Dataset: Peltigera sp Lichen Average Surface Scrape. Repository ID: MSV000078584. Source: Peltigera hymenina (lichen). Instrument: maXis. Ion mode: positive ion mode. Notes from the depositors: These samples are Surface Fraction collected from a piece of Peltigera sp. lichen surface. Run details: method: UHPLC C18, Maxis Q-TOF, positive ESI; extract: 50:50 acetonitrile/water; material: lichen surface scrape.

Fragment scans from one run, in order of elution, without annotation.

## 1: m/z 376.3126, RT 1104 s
127.935 (42) 190.890 (45) 271.770 (44) 289.770 (68) 319.274 (48) 340.690 (42) 344.658 (45) 349.385 (49) 357.185 (67) 361.305 (52) 372.117 (44) 374.117 (46) 374.158 (43) 376.317 (1000)

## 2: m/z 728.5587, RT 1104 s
217.106 (116) 273.262 (135) 276.268 (387) 277.273 (138) 530.491 (260) 531.494 (121) 548.500 (457) 549.514 (198) 685.435 (1000) 686.440 (489) 687.444 (241) 703.457 (124) 710.558 (364) 711.558 (152)

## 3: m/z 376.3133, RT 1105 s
98.924 (44) 151.149 (43) 173.078 (44) 184.885 (41) 197.186 (38) 260.899 (42) 275.702 (51) 293.223 (40) 306.156 (43) 306.889 (53) 324.721 (58) 337.114 (44) 374.356 (53) 376.317 (1000)

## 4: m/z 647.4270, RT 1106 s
173.080 (91) 177.051 (85) 226.954 (142) 301.076 (93) 362.921 (106) 379.921 (97) 490.401 (85) 508.441 (87) 559.379 (120) 564.300 (102) 584.462 (87) 645.447 (108) 645.485 (121) 647.434 (1000)

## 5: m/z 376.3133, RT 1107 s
55.913 (87) 103.965 (65) 149.125 (71) 198.157 (80) 211.096 (76) 234.120 (67) 243.951 (90) 263.051 (71) 292.310 (76) 305.162 (74) 329.233 (78) 372.033 (108) 374.302 (69) 376.317 (1000)

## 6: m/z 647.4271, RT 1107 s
138.154 (65) 173.083 (58) 176.115 (57) 184.077 (65) 217.116 (66) 226.950 (87) 314.240 (63) 351.125 (60) 441.286 (61) 583.481 (73) 590.714 (58) 644.776 (75) 645.477 (67) 647.433 (1000)

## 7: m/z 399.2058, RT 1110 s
171.148 (81) 211.221 (88) 221.226 (86) 315.149 (83) 322.316 (83) 338.347 (148) 357.148 (84) 381.324 (81) 382.246 (88) 396.209 (88) 396.292 (81) 397.298 (217) 397.321 (107) 399.207 (1000)

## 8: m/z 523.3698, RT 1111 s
107.967 (80) 150.130 (80) 226.946 (90) 261.132 (87) 271.973 (80) 341.072 (82) 459.299 (80) 463.351 (139) 467.392 (87) 483.326 (88) 517.842 (87) 520.377 (101) 521.350 (131) 523.374 (1000)

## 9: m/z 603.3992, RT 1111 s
137.133 (44) 173.078 (166) 226.952 (55) 284.815 (56) 360.318 (46) 400.251 (48) 430.907 (46) 533.356 (52) 534.450 (48) 561.353 (47) 563.128 (44) 600.417 (62) 601.500 (54) 603.407 (1000)

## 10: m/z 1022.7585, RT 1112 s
326.114 (48) 333.204 (42) 333.956 (49) 469.818 (56) 512.881 (44) 682.089 (42) 685.436 (1000) 685.904 (45) 686.439 (201) 687.432 (104) 695.319 (48) 852.929 (49) 878.667 (45) 1022.755 (64)

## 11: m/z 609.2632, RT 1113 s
476.225 (84) 477.222 (80) 485.231 (98) 487.207 (81) 503.234 (77) 515.249 (88) 521.244 (94) 531.242 (126) 532.242 (91) 549.249 (139) 550.257 (107) 559.232 (111) 591.260 (99) 609.270 (1000)

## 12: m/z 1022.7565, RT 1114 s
183.112 (80) 217.201 (86) 226.948 (118) 242.931 (90) 245.237 (96) 362.929 (116) 430.908 (95) 685.435 (1000) 686.444 (600) 687.442 (244) 687.548 (91) 750.558 (83) 820.529 (80) 1019.667 (103)

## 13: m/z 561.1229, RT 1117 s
349.303 (39) 386.091 (31) 393.202 (34) 425.130 (43) 439.961 (34) 462.122 (31) 467.667 (31) 501.423 (32) 558.813 (35) 558.851 (33) 559.131 (1000) 559.380 (842) 559.503 (32) 561.128 (319)

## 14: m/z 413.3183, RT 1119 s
123.078 (66) 192.176 (69) 209.129 (70) 214.944 (82) 282.792 (83) 345.914 (66) 349.181 (145) 371.157 (93) 372.176 (95) 372.773 (75) 390.164 (75) 399.756 (76) 405.984 (69) 413.323 (1000)

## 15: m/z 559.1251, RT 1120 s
221.148 (38) 221.960 (37) 326.656 (41) 399.653 (44) 404.202 (42) 413.332 (41) 447.356 (38) 455.293 (42) 513.159 (41) 546.338 (39) 556.338 (58) 556.571 (58) 557.475 (48) 559.128 (1000)

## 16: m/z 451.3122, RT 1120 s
211.205 (81) 323.233 (63) 369.200 (66) 371.196 (64) 382.197 (70) 383.206 (75) 385.176 (64) 396.361 (75) 412.172 (66) 415.411 (63) 419.873 (67) 433.394 (70) 449.300 (86) 451.317 (1000)

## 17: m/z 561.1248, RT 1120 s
108.066 (55) 124.085 (54) 352.815 (50) 425.130 (57) 440.007 (46) 466.810 (56) 493.477 (44) 515.339 (44) 558.479 (44) 558.919 (48) 559.130 (1000) 559.284 (49) 559.383 (497) 561.124 (412)

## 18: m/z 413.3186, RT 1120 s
107.968 (83) 125.125 (66) 161.133 (73) 213.151 (66) 217.097 (70) 228.902 (66) 268.201 (75) 269.194 (66) 276.942 (70) 349.181 (175) 371.162 (128) 411.228 (73) 411.325 (72) 413.322 (1000)

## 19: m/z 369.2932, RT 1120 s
135.002 (87) 167.002 (79) 187.857 (81) 202.991 (93) 210.122 (85) 240.908 (79) 244.141 (93) 252.874 (95) 268.003 (95) 268.293 (91) 300.973 (91) 307.205 (95) 356.060 (87) 369.293 (1000)

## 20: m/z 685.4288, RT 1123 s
122.094 (92) 155.072 (94) 211.116 (96) 226.951 (154) 242.923 (98) 328.909 (90) 329.244 (96) 395.297 (102) 507.158 (98) 619.283 (100) 620.933 (109) 621.385 (104) 681.572 (105) 685.433 (1000)

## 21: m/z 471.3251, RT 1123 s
108.082 (85) 109.097 (80) 129.987 (74) 143.111 (76) 147.994 (85) 336.996 (92) 337.130 (85) 359.777 (83) 363.265 (80) 384.778 (76) 469.277 (117) 469.321 (121) 469.360 (124) 471.326 (1000)

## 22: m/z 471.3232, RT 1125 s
129.990 (49) 156.072 (68) 245.153 (57) 250.170 (44) 258.915 (47) 265.961 (48) 305.064 (53) 343.930 (51) 352.203 (52) 363.369 (50) 431.304 (49) 442.277 (60) 469.332 (121) 471.328 (1000)

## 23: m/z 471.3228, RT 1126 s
66.049 (71) 135.910 (84) 175.102 (84) 200.949 (117) 200.974 (65) 226.949 (76) 265.966 (80) 291.875 (70) 315.159 (67) 401.428 (84) 408.222 (77) 431.334 (95) 469.309 (115) 471.328 (1000)

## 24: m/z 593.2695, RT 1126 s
173.077 (55) 379.278 (54) 447.224 (47) 448.220 (39) 460.228 (84) 461.225 (64) 462.235 (38) 533.251 (216) 534.255 (167) 547.259 (43) 565.271 (45) 575.276 (52) 590.376 (39) 593.275 (1000)

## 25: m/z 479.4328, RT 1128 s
99.061 (113) 126.111 (104) 225.134 (152) 243.936 (108) 250.174 (104) 321.320 (150) 384.802 (115) 421.358 (173) 422.362 (101) 437.302 (172) 461.422 (349) 462.429 (350) 477.307 (103) 479.438 (1000)

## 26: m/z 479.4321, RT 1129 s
221.178 (106) 225.139 (212) 266.171 (156) 321.321 (185) 322.323 (121) 413.288 (133) 421.362 (252) 422.356 (189) 439.243 (104) 445.774 (100) 461.424 (235) 462.416 (102) 477.414 (175) 479.436 (1000)

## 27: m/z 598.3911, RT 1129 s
158.969 (149) 226.947 (174) 228.188 (222) 236.147 (126) 391.904 (126) 405.218 (149) 466.926 (129) 534.246 (194) 594.948 (129) 595.272 (846) 595.443 (188) 595.846 (149) 596.582 (169) 598.391 (1000)

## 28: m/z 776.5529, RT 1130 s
217.114 (161) 226.949 (182) 244.190 (123) 362.927 (108) 392.384 (112) 405.053 (105) 497.326 (121) 504.247 (164) 603.537 (108) 612.419 (114) 642.137 (166) 763.418 (128) 772.574 (108) 776.562 (1000)

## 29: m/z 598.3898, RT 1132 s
118.123 (74) 118.980 (73) 158.995 (70) 163.102 (79) 184.122 (77) 228.196 (71) 233.040 (76) 250.186 (77) 283.264 (71) 311.219 (70) 593.832 (80) 595.270 (73) 596.272 (74) 598.395 (1000)

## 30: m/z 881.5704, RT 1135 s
67.973 (61) 171.085 (51) 200.949 (41) 217.103 (1000) 217.174 (53) 218.108 (154) 219.108 (49) 271.278 (44) 336.932 (42) 389.273 (43) 419.388 (42) 430.917 (49) 455.263 (49) 455.323 (60)

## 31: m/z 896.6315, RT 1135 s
111.080 (94) 226.946 (246) 325.305 (93) 335.030 (91) 352.898 (91) 362.919 (137) 425.356 (96) 449.118 (100) 531.238 (102) 613.304 (93) 786.129 (93) 885.162 (111) 894.625 (102) 896.641 (1000)

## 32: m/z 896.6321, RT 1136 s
184.042 (97) 217.105 (184) 226.950 (394) 301.968 (100) 362.956 (104) 430.915 (97) 455.290 (131) 484.245 (100) 524.326 (131) 539.239 (148) 702.876 (131) 894.612 (102) 894.656 (100) 896.638 (1000)

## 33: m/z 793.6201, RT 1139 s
150.085 (116) 178.117 (95) 206.148 (108) 220.164 (124) 221.172 (726) 222.177 (190) 236.158 (160) 250.177 (767) 251.178 (146) 266.171 (353) 267.172 (81) 294.165 (84) 408.305 (1000) 409.307 (264)

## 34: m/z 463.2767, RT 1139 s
123.085 (53) 183.125 (71) 230.827 (51) 261.127 (51) 267.143 (55) 326.933 (56) 355.222 (202) 356.225 (192) 361.323 (55) 408.133 (60) 430.259 (69) 460.273 (56) 460.464 (65) 463.279 (1000)

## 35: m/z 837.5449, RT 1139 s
166.090 (105) 173.077 (710) 250.176 (198) 266.167 (149) 293.291 (118) 399.339 (109) 408.304 (324) 427.300 (101) 455.309 (181) 456.295 (115) 685.460 (109) 799.883 (101) 834.407 (139) 837.549 (1000)

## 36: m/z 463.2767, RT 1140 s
64.006 (10) 122.107 (13) 178.197 (10) 355.222 (46) 356.230 (15) 388.307 (10) 393.211 (33) 393.873 (11) 395.217 (12) 415.200 (15) 418.679 (10) 460.337 (11) 461.293 (13) 463.281 (1000)

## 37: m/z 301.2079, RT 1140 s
97.097 (55) 126.098 (42) 133.083 (137) 134.090 (44) 145.098 (45) 153.135 (53) 186.091 (55) 205.951 (55) 233.076 (47) 265.250 (67) 283.163 (56) 288.200 (57) 299.110 (41) 301.209 (1000)

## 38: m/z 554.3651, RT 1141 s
173.078 (436) 183.216 (115) 217.101 (111) 269.161 (111) 290.136 (145) 301.209 (1000) 302.206 (310) 311.290 (121) 411.312 (130) 465.330 (206) 466.355 (197) 510.395 (132) 551.364 (193) 554.367 (755)

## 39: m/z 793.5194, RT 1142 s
133.025 (110) 149.091 (107) 150.087 (114) 169.102 (105) 217.107 (152) 221.113 (105) 221.176 (116) 250.168 (166) 294.947 (128) 299.276 (112) 320.980 (116) 455.320 (144) 459.278 (107) 793.529 (1000)

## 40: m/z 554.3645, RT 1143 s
135.000 (94) 226.956 (90) 301.203 (101) 339.123 (95) 352.884 (94) 465.325 (99) 485.179 (87) 543.868 (85) 547.710 (115) 551.369 (85) 551.642 (165) 551.831 (104) 552.640 (109) 554.370 (1000)

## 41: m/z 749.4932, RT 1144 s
217.100 (76) 220.800 (92) 343.108 (77) 459.317 (86) 495.377 (74) 634.298 (77) 677.621 (83) 693.354 (77) 695.572 (70) 709.382 (168) 711.363 (165) 746.531 (103) 747.508 (137) 749.502 (1000)

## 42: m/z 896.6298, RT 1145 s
158.962 (462) 196.996 (363) 233.080 (371) 295.901 (424) 331.234 (363) 400.941 (379) 449.305 (356) 463.274 (1000) 492.352 (356) 578.219 (363) 610.263 (363) 715.036 (363) 893.621 (507) 894.615 (447)

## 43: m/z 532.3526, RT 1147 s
217.100 (105) 221.116 (140) 226.946 (103) 259.127 (118) 277.204 (108) 413.313 (110) 463.266 (118) 487.350 (359) 513.732 (103) 515.244 (200) 529.313 (153) 529.395 (138) 530.461 (131) 532.359 (1000)

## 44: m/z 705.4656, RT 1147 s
80.083 (545) 171.153 (566) 173.075 (525) 217.108 (687) 226.953 (899) 362.926 (555) 430.911 (1000) 433.917 (737) 498.905 (525) 629.004 (566) 701.442 (606) 702.950 (596) 703.338 (798) 703.540 (767)

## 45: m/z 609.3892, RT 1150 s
148.120 (91) 284.120 (91) 305.148 (93) 307.183 (123) 325.197 (175) 326.199 (97) 367.215 (93) 377.346 (95) 449.282 (177) 606.406 (101) 606.485 (119) 607.415 (95) 607.539 (132) 609.395 (1000)

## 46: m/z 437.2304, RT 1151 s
161.133 (78) 194.049 (87) 205.923 (75) 227.099 (82) 267.889 (75) 339.344 (75) 353.355 (82) 356.275 (77) 357.355 (155) 371.159 (113) 381.269 (80) 395.412 (77) 435.338 (87) 437.234 (1000)

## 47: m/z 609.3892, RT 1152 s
173.076 (177) 217.095 (98) 325.196 (188) 327.214 (138) 328.266 (116) 449.281 (163) 467.292 (120) 514.454 (88) 594.304 (88) 606.380 (97) 606.440 (104) 607.367 (138) 607.490 (97) 609.397 (1000)

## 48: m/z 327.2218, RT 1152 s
187.051 (65) 191.135 (73) 261.133 (166) 261.175 (62) 280.888 (62) 283.178 (57) 286.277 (58) 325.158 (76) 325.216 (58) 325.263 (118) 327.225 (1000)

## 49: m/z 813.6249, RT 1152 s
150.129 (82) 158.964 (81) 179.059 (49) 217.104 (51) 226.952 (64) 304.269 (58) 306.181 (58) 326.884 (76) 327.225 (1000) 328.225 (211) 329.227 (97) 371.250 (48) 681.543 (48) 813.633 (154)

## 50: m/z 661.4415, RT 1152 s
173.079 (166) 174.082 (166) 196.859 (89) 208.116 (84) 217.109 (133) 373.258 (104) 525.291 (99) 553.884 (84) 594.360 (105) 643.508 (82) 658.519 (89) 659.494 (179) 659.558 (155) 661.446 (1000)

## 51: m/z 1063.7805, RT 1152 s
90.978 (77) 173.088 (78) 226.954 (94) 230.755 (84) 488.353 (70) 572.375 (70) 575.131 (77) 576.712 (69) 577.307 (83) 577.381 (1000) 578.386 (289) 578.462 (110) 579.375 (191) 1063.794 (171)

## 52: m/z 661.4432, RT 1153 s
129.072 (90) 136.064 (79) 173.079 (308) 174.087 (76) 217.102 (139) 218.110 (81) 240.130 (76) 250.070 (76) 424.404 (98) 524.330 (115) 594.372 (84) 658.398 (81) 659.527 (165) 661.449 (1000)

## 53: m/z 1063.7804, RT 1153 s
158.960 (65) 226.948 (136) 233.122 (67) 275.959 (81) 359.788 (73) 442.168 (65) 502.288 (78) 531.325 (74) 576.138 (75) 577.385 (1000) 578.385 (155) 579.383 (137) 641.167 (75) 997.686 (77)

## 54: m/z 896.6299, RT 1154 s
145.103 (128) 262.131 (135) 405.331 (133) 406.956 (128) 427.349 (125) 441.286 (231) 449.257 (128) 455.285 (123) 639.245 (138) 717.605 (150) 718.474 (123) 805.420 (128) 894.072 (130) 894.630 (1000)

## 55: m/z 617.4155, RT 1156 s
72.894 (93) 129.985 (82) 149.938 (80) 173.077 (142) 195.099 (86) 257.114 (72) 465.336 (76) 533.238 (73) 539.234 (76) 551.435 (79) 602.096 (69) 614.397 (118) 615.376 (75) 617.424 (1000)

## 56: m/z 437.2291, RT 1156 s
101.076 (783) 186.092 (667) 191.102 (750) 295.245 (750) 300.953 (667) 309.195 (616) 327.083 (650) 338.146 (667) 339.344 (916) 343.268 (650) 352.216 (766) 372.165 (700) 421.362 (683) 431.174 (1000)

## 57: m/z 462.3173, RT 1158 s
185.137 (256) 239.076 (294) 251.082 (449) 252.087 (466) 264.087 (286) 287.249 (265) 305.917 (240) 334.166 (298) 334.196 (382) 351.208 (445) 363.212 (517) 364.212 (454) 460.371 (290) 462.319 (1000)

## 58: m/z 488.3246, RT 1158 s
190.121 (269) 191.127 (269) 203.096 (258) 225.196 (280) 270.983 (263) 279.879 (269) 316.156 (301) 427.387 (258) 450.339 (253) 452.284 (280) 485.340 (532) 485.352 (758) 486.302 (242) 486.352 (1000)

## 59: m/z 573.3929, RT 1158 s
47.946 (76) 135.007 (71) 209.140 (76) 231.140 (76) 244.752 (69) 327.197 (80) 371.161 (100) 400.765 (73) 447.093 (82) 477.394 (69) 553.965 (80) 571.358 (99) 571.473 (114) 573.397 (1000)

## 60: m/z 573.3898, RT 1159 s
90.980 (768) 156.835 (667) 173.079 (782) 174.082 (812) 331.296 (652) 373.359 (754) 406.203 (739) 459.215 (768) 505.402 (710) 507.137 (768) 508.381 (696) 524.320 (971) 525.318 (1000) 541.348 (667)
